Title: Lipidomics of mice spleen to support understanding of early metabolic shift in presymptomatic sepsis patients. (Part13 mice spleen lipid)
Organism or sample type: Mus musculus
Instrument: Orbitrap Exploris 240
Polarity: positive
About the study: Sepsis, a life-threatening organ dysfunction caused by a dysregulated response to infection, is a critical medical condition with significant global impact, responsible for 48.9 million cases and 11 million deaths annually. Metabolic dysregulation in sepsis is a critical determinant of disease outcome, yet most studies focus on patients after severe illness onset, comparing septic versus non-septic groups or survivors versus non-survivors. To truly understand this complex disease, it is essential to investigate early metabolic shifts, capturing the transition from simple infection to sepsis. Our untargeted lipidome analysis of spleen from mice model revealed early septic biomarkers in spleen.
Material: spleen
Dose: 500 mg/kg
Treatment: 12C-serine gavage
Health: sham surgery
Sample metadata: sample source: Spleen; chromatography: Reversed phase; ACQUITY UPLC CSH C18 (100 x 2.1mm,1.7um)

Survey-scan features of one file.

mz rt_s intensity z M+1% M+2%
822.541 471 1.0e6 1 52 17
816.551 471 8.9e5 1 62 17
894.276 471 3.1e5 - - -
940.227 471 2.4e5 1 89 72
872.554 471 2.4e5 1 59 105
940.545 471 1.8e5 1 64 -
881.261 472 6.2e5 1 77 38
908.293 472 5.9e5 1 89 77
371.240 472 4.5e5 - - -
774.544 472 2.5e5 - - -
968.258 472 2.3e5 1 75 60
856.583 473 9.4e5 1 66 21
813.610 473 3.4e5 1 42 -
914.195 473 3.3e5 - - -
868.539 473 3.1e5 1 59 -
1480.038 473 3.0e5 1 93 42
846.456 473 2.6e5 1 57 -
842.637 473 2.0e5 - - -
837.201 473 1.9e5 1 78 -
824.473 473 2.4e5 1 67 -
775.547 473 2.1e5 - - -
843.635 473 2.0e5 - - -
236.168 473 1.9e5 - - -
640.587 474 5.6e5 1 42 -
778.473 474 4.1e5 1 47 -
842.626 476 2.1e5 - - -
761.201 477 4.2e5 - - -
717.525 477 2.5e5 - - -
214.918 477 2.3e5 - - -
616.463 477 1.8e5 - - -
350.893 477 1.7e5 - - -
482.405 478 2.8e5 - - -
860.616 479 7.2e5 - - -
1164.135 480 3.3e5 - - -
891.231 481 2.1e6 1 88 25
817.213 481 1.5e6 1 40 30
268.978 481 1.2e6 - - -
1165.136 481 5.8e5 - - -
861.619 481 5.4e5 - - -
940.286 481 1.0e6 - - -
939.287 481 9.6e5 - - -
926.112 481 8.5e5 - - -
285.010 481 8.1e5 - - -
880.282 481 7.5e5 - - -
231.071 481 6.3e5 - - -
804.490 481 5.8e5 - - -
389.397 481 3.8e5 - - -
526.432 481 3.3e5 - - -
359.029 482 2.0e6 1 33 18
745.174 482 1.4e6 - - -
225.043 482 6.4e5 - - -
1024.341 482 6.4e5 1 75 76
760.201 482 5.6e5 - - -
655.124 482 5.5e5 - - -
223.063 482 5.4e5 - - -
704.518 482 4.5e5 - - -
1221.199 482 4.4e5 - - -
231.564 482 4.3e5 - - -
274.274 482 3.0e5 - - -
965.297 483 1.7e6 - - -
794.599 483 1.0e6 1 49 -
925.427 483 9.9e5 1 85 -
286.010 483 5.5e5 - - -
231.321 483 5.3e5 - - -
766.583 483 5.2e5 - - -
1166.133 483 3.9e5 - - -
415.038 483 3.9e5 - - -
227.022 483 3.7e5 - - -
288.922 483 3.6e5 - - -
269.978 483 3.0e5 - - -
815.214 483 2.1e6 1 65 -
299.062 483 1.8e6 1 15 -
970.321 483 1.6e6 1 44 -
951.281 483 1.6e6 - - -
203.086 483 1.5e6 - - -
854.249 483 1.1e6 - - -
938.286 483 1.0e6 - - -
371.101 483 9.7e5 1 33 -
835.223 483 7.8e5 - - -
834.225 483 7.7e5 - - -
308.026 483 7.6e5 - - -
231.571 483 5.3e5 - - -
927.113 483 4.9e5 - - -
892.295 483 4.7e5 - - -
909.245 483 4.7e5 - - -
281.051 483 4.3e5 - - -
231.820 483 3.4e5 - - -
890.234 484 1.8e6 - - -
653.125 484 9.6e5 - - -
429.089 484 8.2e5 1 45 51
906.313 484 6.7e5 1 62 -
445.120 484 5.8e5 - - -
941.284 484 5.7e5 - - -
839.627 484 4.3e5 - - -
227.451 484 3.8e5 - - -
924.175 485 2.1e6 - - -
744.175 485 2.0e6 - - -
878.283 485 1.4e6 1 49 -
924.114 485 1.1e6 1 93 -
833.225 485 8.7e5 - - -
